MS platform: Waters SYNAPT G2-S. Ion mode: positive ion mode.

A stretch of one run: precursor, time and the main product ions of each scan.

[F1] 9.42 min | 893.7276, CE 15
#peak_mz	abundance
86.0967	656
120.0811	550
129.1022	922
310.7985	954
711.4041	560
826.8829	999
833.8863	588
845.7159	942
883.0948	833
883.2132	580
883.4607	615
884.2698	538
887.1367	615
888.9365	543
889.8309	566
889.9350	545
890.2725	629
891.7274	632

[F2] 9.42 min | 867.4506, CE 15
#peak_mz	abundance
84.0818	436
129.1021	466
705.4137	525
724.4432	431
767.6257	927
771.8398	529
795.2921	519
804.4192	455
805.0753	496
805.8032	443
818.4648	623
833.0743	660
845.4160	533
845.4497	589
847.7982	525
861.7476	999
863.5760	882
865.7812	541

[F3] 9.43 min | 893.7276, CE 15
#peak_mz	abundance
120.0804	790
673.3531	807
744.2037	848
750.2610	688
754.0550	931
775.2880	716
805.1185	721
823.9658	748
848.0596	926
861.7661	788
870.8743	778
871.1401	884
873.2432	778
886.7969	999
888.8066	869
889.1005	712
890.5831	880
891.7527	852

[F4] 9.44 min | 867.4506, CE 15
#peak_mz	abundance
86.0961	752
129.1023	681
136.0740	638
623.5618	553
711.7860	878
770.5898	636
781.0471	747
794.9581	923
798.6424	588
809.5233	696
834.6873	858
838.5334	663
839.0770	737
848.2692	623
849.1068	598
851.4911	560
861.2303	999
865.4293	663

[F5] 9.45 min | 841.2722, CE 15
#peak_mz	abundance
56.0002	358
60.0547	999
75.8896	400
96.0015	493
102.9162	382
115.0902	365
165.8656	362
189.0638	599
334.7441	629
484.2310	504
713.2033	394
764.9756	405
768.7788	836
772.2054	688
802.4482	646
813.9827	741
829.6058	484
837.5806	484

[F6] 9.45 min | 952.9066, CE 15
#peak_mz	abundance
631.4085	462
715.5898	456
769.7905	427
860.9622	412
870.4349	553
888.6585	472
889.5645	686
908.4433	813
921.9035	602
926.9581	458
935.5334	466
935.6198	999
936.4719	411
944.6045	607
946.4172	467
947.7818	667
949.8255	700
949.9152	802

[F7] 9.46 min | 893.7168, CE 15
#peak_mz	abundance
120.0802	656
129.1021	992
746.9106	912
778.3014	592
797.8125	606
799.9066	663
803.0311	519
809.6891	539
821.1383	564
823.7940	541
836.6158	539
860.9779	490
866.7397	502
872.4611	575
880.4071	507
888.3709	999
890.5093	546
890.9287	549

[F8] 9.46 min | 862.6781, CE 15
#peak_mz	abundance
86.0954	292
129.1021	371
639.8480	261
746.5296	394
770.2681	542
787.2661	358
790.3370	443
812.3587	437
821.4934	999
825.0128	302
838.4624	293
839.9742	276
845.6295	311
852.6364	373
854.9117	509
856.6795	291
860.9070	311
861.0801	267

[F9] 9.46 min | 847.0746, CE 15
#peak_mz	abundance
120.0800	500
129.1005	457
136.0761	679
718.3735	514
730.1865	440
755.9713	436
757.0098	418
762.7715	412
775.7319	393
780.6896	371
783.8054	436
785.0480	390
796.8129	999
808.6213	560
815.5660	393
826.6816	956
836.8851	467
844.2845	477

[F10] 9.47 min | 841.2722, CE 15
#peak_mz	abundance
70.0653	886
84.0818	747
120.0809	782
674.3973	749
685.5874	935
724.8593	778
759.0932	834
781.8423	723
797.7853	762
798.8796	886
806.5902	682
807.2238	811
815.0916	641
823.4322	636
827.3677	705
830.2440	682
834.1135	999
837.1516	883

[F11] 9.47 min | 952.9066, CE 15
#peak_mz	abundance
136.0771	436
646.1376	419
758.7974	388
809.1254	571
825.6700	422
840.4053	999
893.4325	427
894.7859	428
897.2653	632
905.6185	395
909.1650	402
912.1754	582
912.6155	470
917.2519	439
920.6956	538
932.9861	388
941.8534	596
952.9196	528

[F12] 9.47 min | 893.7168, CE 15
#peak_mz	abundance
86.0958	898
120.0818	561
129.1019	486
257.2852	368
553.0587	393
734.2611	376
816.7921	999
842.7285	383
856.0651	504
870.3198	387
875.5623	379
875.8577	384
877.7260	421
879.8145	399
883.8980	500
888.6528	457
888.9641	352
891.7104	404

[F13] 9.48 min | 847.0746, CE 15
#peak_mz	abundance
70.0649	510
86.0968	633
656.9150	703
703.9377	498
732.1077	503
782.2940	668
784.2507	659
796.0954	539
806.0786	681
816.8745	959
819.9214	609
822.2461	659
823.7554	571
825.2991	539
829.9294	687
839.4233	999
841.2039	509
843.4144	757

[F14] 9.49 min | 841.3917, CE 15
#peak_mz	abundance
98.9034	781
120.9231	674
126.8439	516
236.7650	621
727.2810	780
743.4191	579
763.9567	741
775.2988	999
785.5012	627
788.9783	729
794.2484	698
794.3452	655
800.2041	843
806.8573	551
808.9338	787
809.5666	702
822.9291	671
830.0410	708

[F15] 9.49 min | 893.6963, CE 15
#peak_mz	abundance
71.9967	691
129.1016	863
717.6333	581
751.0431	734
764.1725	793
790.6713	923
814.4865	609
832.6235	999
852.1842	726
860.2790	783
861.6328	968
868.6736	591
869.2604	769
877.9616	578
878.4038	634
882.2116	777
883.0228	634
885.0445	601

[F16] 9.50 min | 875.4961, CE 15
#peak_mz	abundance
129.1010	635
727.3603	642
741.6174	633
753.3894	720
760.9006	572
771.1495	809
790.8459	528
791.9339	567
813.7535	999
829.3488	678
844.7850	558
849.4984	497
856.1174	575
857.4309	523
857.8687	668
857.9789	495
863.5974	589
864.1935	746

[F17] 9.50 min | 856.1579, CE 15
#peak_mz	abundance
120.0815	701
129.1026	725
136.0768	616
707.6258	465
763.0150	531
768.1654	514
787.1929	846
789.2853	558
803.7681	933
812.6973	523
813.9440	788
822.1141	662
824.9365	665
834.1460	999
846.0828	610
852.1378	471
852.1720	468
854.0032	575

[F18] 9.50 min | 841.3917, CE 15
#peak_mz	abundance
86.0964	713
129.1029	792
155.8740	775
767.7723	376
779.0165	999
782.3875	787
793.2460	699
802.7120	388
815.9031	511
819.2941	398
823.6535	453
824.9907	399
826.6535	613
830.1994	436
835.4385	630
837.0013	398
839.2614	529
839.3176	516

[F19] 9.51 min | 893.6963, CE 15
#peak_mz	abundance
120.0812	424
777.1552	487
824.9976	502
833.7864	381
859.1927	651
864.0617	999
866.6111	380
867.1727	503
875.5274	435
877.6581	479
881.0833	455
881.6802	390
883.4197	674
884.8370	394
886.9758	619
889.0073	702
889.3707	416
890.3779	506

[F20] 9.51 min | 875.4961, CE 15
#peak_mz	abundance
120.0809	410
680.5963	422
698.3865	407
751.1740	404
763.6946	447
786.0819	477
788.1321	466
798.1995	438
799.2148	473
799.5110	438
817.1146	420
841.5915	652
846.9458	462
859.1000	992
860.7974	466
861.3818	442
868.1407	442
871.7881	999

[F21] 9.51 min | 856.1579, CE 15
#peak_mz	abundance
120.0823	971
136.0759	631
665.7807	631
686.8028	616
689.8306	642
771.5875	999
782.2785	787
783.8078	693
784.7296	592
801.3448	678
821.1704	934
827.2700	692
831.6968	634
835.9379	748
843.6986	766
847.3593	598
848.4730	654
853.4481	801

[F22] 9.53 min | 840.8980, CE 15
#peak_mz	abundance
56.9203	919
107.9322	659
285.8050	617
734.4687	623
742.2751	719
770.5644	525
773.7701	576
794.2294	769
805.7525	767
810.8289	999
812.4134	514
825.9617	993
827.7262	601
830.6841	786
831.7308	547
831.8561	934
832.8397	872
837.4929	746

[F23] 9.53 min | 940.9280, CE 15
#peak_mz	abundance
86.0970	347
725.6696	411
802.3373	759
844.4100	347
845.1706	639
848.1068	429
858.9736	999
866.3027	325
872.3059	541
905.8485	415
909.3326	284
911.8915	636
912.7475	361
913.1157	561
923.0911	404
930.0876	325
932.3918	779
936.5872	464

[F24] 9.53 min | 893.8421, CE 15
#peak_mz	abundance
84.0806	479
129.1015	526
717.9297	501
787.4669	504
792.1800	462
808.6310	474
813.8318	588
849.4664	636
854.2127	519
855.4565	484
864.1007	541
867.8546	561
889.6875	463
890.0540	999
890.3348	556
890.5804	633
891.9019	482
891.9766	509

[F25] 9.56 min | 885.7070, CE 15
#peak_mz	abundance
70.0652	762
630.3310	461
665.3688	545
667.1301	374
745.9544	434
750.7523	429
780.3979	424
785.0852	446
799.0687	471
821.0186	999
822.8474	372
834.2340	518
840.3561	565
858.2070	830
870.8604	533
876.4479	436
883.1928	421
883.7211	399

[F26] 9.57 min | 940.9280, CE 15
#peak_mz	abundance
120.0825	598
129.1034	541
655.4797	465
672.3881	571
701.9360	571
730.3597	999
755.4182	500
760.7151	731
769.4235	615
818.0395	492
829.8708	502
836.4545	507
883.1698	745
887.6405	775
901.5836	679
910.4865	456
936.7691	436
937.9070	795

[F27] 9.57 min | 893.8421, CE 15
#peak_mz	abundance
86.0962	534
129.1017	760
699.8834	570
808.3355	999
817.2787	501
825.4036	507
832.0962	846
855.6116	469
864.5098	884
869.4573	461
871.1271	687
875.9507	582
876.8714	509
877.1036	507
879.5353	457
879.8047	626
882.9695	757
884.6743	550

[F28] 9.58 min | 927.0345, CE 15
#peak_mz	abundance
136.0747	555
739.5060	699
762.0888	593
785.9362	447
797.6651	718
811.5327	473
827.2795	736
829.0471	480
838.7969	454
843.5904	466
849.7591	543
889.7980	752
893.8087	922
908.3555	516
911.9338	999
913.6201	696
916.8939	533
923.5310	581

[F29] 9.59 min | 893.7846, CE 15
#peak_mz	abundance
120.0807	607
129.1027	501
694.6612	442
785.8918	522
795.4681	449
802.9374	849
815.2163	451
867.2570	447
872.6012	679
875.7218	595
882.9550	999
883.9262	827
890.7988	665
891.3242	460
891.6471	491
891.7847	781
891.9174	434
893.7789	440

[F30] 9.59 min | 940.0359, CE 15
#peak_mz	abundance
579.3588	478
709.6213	437
766.0037	423
771.1852	993
790.9135	441
833.3917	486
845.9917	849
850.6567	999
864.3733	529
894.6525	687
904.2615	455
905.6626	541
914.1883	474
926.0435	494
929.9330	601
932.7851	404
936.6378	655
938.4825	437

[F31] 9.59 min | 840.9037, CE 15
#peak_mz	abundance
129.1020	418
676.0941	386
710.1337	482
761.2556	414
762.6689	427
763.6245	424
775.5665	436
812.9673	384
828.5316	392
829.6405	426
830.2074	746
831.4805	999
832.2720	376
833.0291	400
836.1305	464
837.3509	387
838.3856	738
839.1985	400

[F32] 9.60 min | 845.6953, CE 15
#peak_mz	abundance
84.0440	530
120.0802	748
129.1028	516
525.5994	504
700.7065	530
724.4807	548
727.0717	900
738.1753	513
740.3800	712
751.8484	635
772.4230	504
789.0805	559
802.2264	562
821.4201	530
828.4492	556
829.5742	789
835.0565	734
836.5490	999

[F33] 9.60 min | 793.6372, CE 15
#peak_mz	abundance
84.0806	484
86.0963	572
120.0813	719
129.1023	814
136.0778	542
342.1305	416
620.6069	999
645.4313	476
665.0230	413
670.8035	431
681.3320	410
699.2495	383
707.6408	581
759.6700	572
769.7939	503
774.7184	383
779.4059	443
786.4210	548

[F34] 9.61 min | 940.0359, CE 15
#peak_mz	abundance
631.6047	374
642.8320	363
679.8513	657
688.8908	534
742.2589	355
755.5203	592
783.4199	418
796.7465	590
802.4204	426
832.5519	672
832.8335	999
871.9404	478
879.3713	361
890.7373	355
910.5538	523
921.3477	633
932.0059	750
938.3015	422

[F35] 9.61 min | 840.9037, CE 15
#peak_mz	abundance
129.1021	649
698.4108	511
743.3982	489
745.5533	568
759.3940	532
762.6559	544
771.6698	501
782.1724	908
804.8223	517
805.5353	510
821.4623	737
823.3617	568
825.5935	653
826.5874	479
829.0767	496
836.7815	999
836.9744	475
838.7798	498

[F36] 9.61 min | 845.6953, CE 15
#peak_mz	abundance
70.0641	611
86.0962	759
129.1029	570
605.3245	554
678.5704	548
687.0436	524
697.6072	521
737.4991	529
752.6097	540
772.3317	611
809.1237	630
809.4161	999
821.7129	779
822.3033	532
827.9286	502
829.9279	820
830.1649	640
836.5534	640

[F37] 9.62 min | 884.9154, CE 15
#peak_mz	abundance
52.9285	443
100.1054	582
131.9879	538
169.8999	433
176.8850	692
212.8321	461
758.2784	609
783.7523	422
811.8719	808
836.1356	677
840.2565	698
843.0742	538
855.1131	768
858.5615	500
860.8556	637
862.9431	606
868.8257	720
875.6728	999

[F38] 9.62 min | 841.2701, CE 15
#peak_mz	abundance
120.0804	680
680.2902	526
699.3948	557
733.4918	553
742.3710	637
794.5814	684
818.4391	922
820.2518	681
821.9135	483
823.4272	999
824.4894	593
829.4899	479
830.6447	521
832.6535	956
835.4128	577
837.9714	530
838.7665	717
839.3833	583

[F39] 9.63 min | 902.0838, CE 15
#peak_mz	abundance
129.1024	253
239.2294	999
732.5020	217
751.2181	288
789.7759	365
800.9577	300
827.4155	208
833.1628	244
844.2638	312
847.4337	318
856.2718	240
869.1575	328
878.0055	638
883.7452	314
887.4667	200
895.8387	303
896.6518	414
899.8008	301

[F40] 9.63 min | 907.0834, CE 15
#peak_mz	abundance
86.0976	657
712.1364	472
714.0660	489
716.3853	451
776.7303	536
794.9486	458
810.0112	603
830.6904	496
845.1085	432
851.9269	581
862.2350	612
872.0565	990
883.8816	944
895.7537	510
898.0711	743
899.1153	999
901.5455	430
905.4709	427

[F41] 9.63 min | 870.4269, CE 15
#peak_mz	abundance
137.1586	787
365.4135	339
713.3161	274
751.4229	280
761.5012	251
792.1229	259
799.3235	252
814.9783	248
818.0394	330
818.6387	299
818.6582	280
820.6956	412
823.4968	269
835.4293	991
852.8090	326
855.7048	999
863.4501	261
867.4503	301

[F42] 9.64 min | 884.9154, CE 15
#peak_mz	abundance
120.0821	463
722.1399	486
733.9413	481
737.8072	753
774.9518	518
786.5307	471
797.6915	999
818.1122	434
819.0034	586
824.5096	458
847.2640	599
858.4833	876
864.0406	552
865.2519	452
869.2005	510
874.5219	761
879.3130	468
882.9351	473

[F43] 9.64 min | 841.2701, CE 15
#peak_mz	abundance
120.0813	434
460.0087	419
626.5745	999
682.5759	533
698.9521	487
754.9642	410
782.3018	577
790.5071	420
795.4558	524
797.2136	431
799.5049	702
804.5576	813
810.6864	537
815.0409	433
823.5263	517
824.7874	480
828.3196	600
838.0649	411

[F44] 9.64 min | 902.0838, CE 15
#peak_mz	abundance
70.0650	350
136.0739	335
377.0218	851
714.3859	347
733.9293	738
749.7397	632
764.6982	636
778.9362	481
793.3709	442
793.4229	402
799.7141	508
830.3480	400
859.9849	999
863.7697	379
885.1910	396
893.4939	347
898.1744	379
900.4629	383

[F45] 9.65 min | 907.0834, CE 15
#peak_mz	abundance
120.0806	689
647.5147	742
712.4714	623
724.8630	421
782.8431	429
792.8300	653
811.5094	439
817.4238	454
831.1667	512
841.4019	627
861.1830	586
864.5243	570
874.0673	720
877.1248	782
880.5237	999
881.8842	501
897.8853	491
905.4734	485

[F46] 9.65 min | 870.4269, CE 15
#peak_mz	abundance
86.0972	598
129.1026	536
700.6255	546
703.0023	763
775.1222	515
781.7287	562
783.3000	999
810.1287	598
813.0444	699
824.4225	600
839.6407	587
847.2051	541
849.5627	563
855.3777	603
857.7002	634
857.9381	486
861.8755	678
866.7396	701

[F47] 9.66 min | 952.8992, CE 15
#peak_mz	abundance
570.2229	999
803.0743	879
825.0998	646
864.8502	513
865.2438	515
871.6950	579
893.5344	540
897.6269	547
905.5151	513
906.4178	759
906.6085	621
916.6302	907
918.1024	838
931.3594	799
935.7899	742
936.4139	680
937.7715	599
949.3537	527

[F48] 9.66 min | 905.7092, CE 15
#peak_mz	abundance
120.0798	296
713.5713	439
724.1075	274
728.0737	475
781.4965	346
787.8490	401
796.6689	333
809.5975	291
813.1864	268
818.1649	269
848.1575	258
870.4813	291
878.5037	462
880.5969	285
894.1416	281
901.1127	425
901.5430	999
902.4523	501

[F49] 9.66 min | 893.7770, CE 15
#peak_mz	abundance
129.1026	772
654.4153	636
696.9358	599
774.2433	873
778.7463	633
797.8494	535
813.2194	943
853.3182	464
856.5803	537
864.0156	687
873.5441	688
873.6541	494
875.1644	999
889.5439	522
890.0360	528
890.6229	488
891.0293	691
892.0555	633

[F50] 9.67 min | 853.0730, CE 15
#peak_mz	abundance
86.0971	561
120.0812	406
136.0773	607
683.8670	363
703.6525	573
732.1712	590
738.0628	481
749.4044	429
771.3698	432
779.3080	435
793.6692	389
794.3040	397
814.5286	478
823.3663	377
840.9384	443
842.6544	999
849.9741	394
851.0909	461

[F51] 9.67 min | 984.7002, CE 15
#peak_mz	abundance
823.4707	330
870.1148	456
874.7776	299
877.7518	315
896.1026	302
903.4671	591
927.0049	999
932.1259	397
946.4880	302
950.1557	486
959.0883	297
963.1889	541
964.4619	541
966.4454	430
968.5377	525
978.9990	575
981.1976	382
982.8486	298

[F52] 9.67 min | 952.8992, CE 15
#peak_mz	abundance
670.6925	583
728.3309	587
793.2117	428
857.2785	499
879.4749	412
880.4507	408
882.5831	797
898.3000	412
908.7326	443
912.0103	452
929.5720	437
934.2424	696
934.5360	676
935.0651	408
939.2661	435
940.8941	999
950.1667	399
951.2517	410

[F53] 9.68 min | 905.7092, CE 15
#peak_mz	abundance
120.0793	541
756.5243	513
774.5444	595
804.2047	807
811.0381	467
813.4075	479
831.1215	709
848.6192	623
861.1342	577
866.2635	457
872.7322	467
876.8391	484
882.7706	464
883.2188	999
887.3051	740
889.9953	713
895.1650	539
898.4901	776

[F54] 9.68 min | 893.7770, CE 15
#peak_mz	abundance
84.0816	533
86.0953	619
680.0704	462
779.7007	566
785.9161	660
820.8982	507
829.4496	650
835.1979	520
847.7980	611
869.9257	587
871.2643	807
878.5683	734
885.7642	462
885.9491	533
889.0747	705
889.1157	481
889.7309	593
891.0158	999

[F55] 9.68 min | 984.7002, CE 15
#peak_mz	abundance
781.1541	361
810.5803	465
881.1222	504
903.4907	476
913.3625	420
918.2156	392
920.0142	604
931.1454	569
937.7267	387
939.4184	999
943.7027	965
958.3554	463
967.0178	454
969.4052	461
977.5676	497
978.4422	374
978.5393	480
980.8506	954

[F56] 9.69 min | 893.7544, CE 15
#peak_mz	abundance
129.1041	963
772.6780	495
776.5025	741
776.7175	502
785.5111	577
794.3383	653
799.8599	747
812.5223	651
816.1902	534
828.4681	744
843.9497	588
844.5721	483
847.8912	999
850.9042	660
860.1989	871
870.9744	580
871.4258	577
881.5923	479

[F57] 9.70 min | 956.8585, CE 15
#peak_mz	abundance
184.1928	511
794.0324	570
798.8582	415
836.1262	456
838.2927	608
856.9222	471
889.0815	441
911.3647	799
915.8624	743
938.2883	999
938.9009	606
941.7470	410
950.7888	466
951.2670	466
951.8895	714
952.1507	518
952.5343	531
954.1831	550

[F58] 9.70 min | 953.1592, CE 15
#peak_mz	abundance
717.9322	575
761.2485	598
867.2909	999
890.7653	523
916.8108	512
927.8672	870
938.3287	690
938.4284	701
938.7974	778
941.9412	543
942.1547	487
942.1829	805
942.4263	864
947.4953	791
948.4279	604
950.7070	870
951.3174	823
953.1539	751

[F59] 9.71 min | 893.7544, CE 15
#peak_mz	abundance
86.0980	639
129.1024	720
500.9278	572
738.2997	699
825.0026	665
845.4324	646
854.7363	635
855.9235	639
857.3133	577
859.3558	635
870.9046	999
875.0919	574
878.4060	608
882.4832	585
884.9235	683
890.1467	621
891.1096	744
891.9045	939

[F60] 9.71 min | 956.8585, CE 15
#peak_mz	abundance
796.0153	573
816.6960	999
831.2206	599
832.3623	800
843.0212	714
847.5967	533
894.6159	494
904.2119	422
917.6964	622
925.1290	786
934.1501	481
941.8027	641
942.7281	600
944.6373	891
948.2971	584
953.5471	437
953.7427	937
954.8439	579

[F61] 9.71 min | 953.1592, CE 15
#peak_mz	abundance
84.0795	607
120.0804	698
129.1017	541
753.6305	609
780.7853	526
824.5001	572
857.4104	609
877.5364	516
879.8898	999
888.6371	531
930.4856	574
932.6785	721
941.6287	669
944.1137	574
944.1714	654
947.8714	609
950.3650	712
950.5865	821

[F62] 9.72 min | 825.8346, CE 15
#peak_mz	abundance
129.1012	486
141.1049	473
524.0565	496
586.9759	689
650.0592	999
670.2978	478
686.3403	596
722.3925	496
755.2576	699
755.6224	699
760.6180	492
776.3136	653
784.9725	820
797.3864	632
802.2501	532
803.2748	703
813.7423	935
823.1117	649

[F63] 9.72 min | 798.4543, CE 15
#peak_mz	abundance
84.0809	520
86.0970	786
129.1018	706
188.0823	999
278.1003	636
667.9390	449
689.3555	643
697.8499	453
716.7119	475
729.3849	554
741.1236	464
753.0056	584
756.2843	703
763.0001	520
771.0198	599
779.4003	651
783.6768	486
791.9768	531

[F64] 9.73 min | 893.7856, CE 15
#peak_mz	abundance
50.0432	755
62.0561	856
156.8451	662
164.0741	361
463.3894	724
712.7704	436
754.4543	500
785.6198	651
816.9270	371
817.8456	456
846.4534	561
853.6758	420
854.5836	866
855.2907	348
857.9579	917
869.1660	740
887.4344	823
890.7242	999

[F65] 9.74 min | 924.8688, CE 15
#peak_mz	abundance
664.5629	374
708.3700	290
739.7975	438
797.2719	473
806.2462	288
810.6115	466
821.1121	293
823.4924	999
834.6739	302
836.3641	338
867.2226	367
869.0483	322
872.4808	280
885.0248	298
887.2616	370
894.9691	356
911.5150	549
914.6589	279

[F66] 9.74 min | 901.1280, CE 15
#peak_mz	abundance
86.0967	496
655.6122	414
716.5830	437
726.1375	478
735.8438	662
749.1599	605
787.5463	432
802.6411	450
806.0253	580
808.9248	999
826.2991	912
832.5498	442
832.7951	414
845.6053	445
870.3859	507
885.1234	462
885.1969	572
899.2910	427

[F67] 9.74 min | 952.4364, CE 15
#peak_mz	abundance
120.0803	432
736.3886	790
773.9617	529
816.3712	621
850.5963	665
859.2086	581
861.8596	609
866.4454	516
922.0524	424
922.7055	575
929.8620	653
932.9557	999
937.5424	507
937.5718	450
940.5235	492
945.8883	581
946.7550	436
950.9069	448

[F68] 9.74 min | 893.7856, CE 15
#peak_mz	abundance
129.1024	365
695.4774	999
717.4307	260
748.3422	279
803.1572	274
804.8718	256
807.9022	223
825.6335	208
837.9786	290
842.8288	277
870.8060	256
884.0096	237
886.3809	351
890.2219	319
891.6697	199
891.9770	250
892.2103	376
892.2428	755

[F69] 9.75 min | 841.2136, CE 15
#peak_mz	abundance
120.0828	375
121.0853	352
185.9085	999
695.0912	348
697.5917	342
697.8980	579
767.5227	531
770.4194	385
771.5504	456
780.3869	410
789.4344	412
793.5543	493
808.0496	427
808.7975	661
825.9136	388
826.1835	531
831.2056	413
832.9724	412

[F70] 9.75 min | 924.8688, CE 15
#peak_mz	abundance
531.0227	517
648.8863	914
676.8831	470
725.3416	823
749.1031	708
754.9904	999
843.5871	491
870.2823	597
878.0494	491
894.3461	570
894.4589	567
906.6197	790
907.3365	496
913.2989	741
913.8702	946
919.5183	485
920.8245	549
922.3054	488

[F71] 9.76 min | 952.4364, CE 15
#peak_mz	abundance
84.0815	353
699.3936	429
772.4694	441
805.5540	433
827.5922	485
880.4705	403
883.8209	535
885.0369	518
896.2880	353
925.4105	578
927.7322	480
929.0851	780
931.6985	493
931.9056	358
940.5912	362
940.9694	471
945.9089	999
950.5281	365

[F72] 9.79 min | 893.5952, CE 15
#peak_mz	abundance
84.0805	500
120.0810	435
136.0755	451
574.8622	647
703.7894	980
717.4244	437
783.4730	553
802.9942	546
813.8378	683
824.6026	661
835.0056	659
838.0864	649
861.9146	999
870.7253	768
882.1090	657
884.7161	849
887.3421	529
890.4377	562

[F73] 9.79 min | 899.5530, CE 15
#peak_mz	abundance
86.0964	758
120.0803	962
626.9314	607
676.2495	827
693.5688	928
694.1562	815
703.7697	827
787.1077	685
792.5977	795
794.5470	619
804.7545	909
807.8139	584
860.9926	917
861.0179	952
871.2267	772
890.5739	999
892.3787	584
897.0156	905

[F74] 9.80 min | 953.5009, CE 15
#peak_mz	abundance
129.1012	291
136.0763	347
750.4050	256
813.3865	306
825.2509	445
873.0315	371
884.1680	250
884.4927	454
890.2064	277
893.7282	347
903.3636	324
913.0419	247
918.2910	421
932.6397	300
932.7167	359
936.0270	337
941.2938	999
947.1579	263
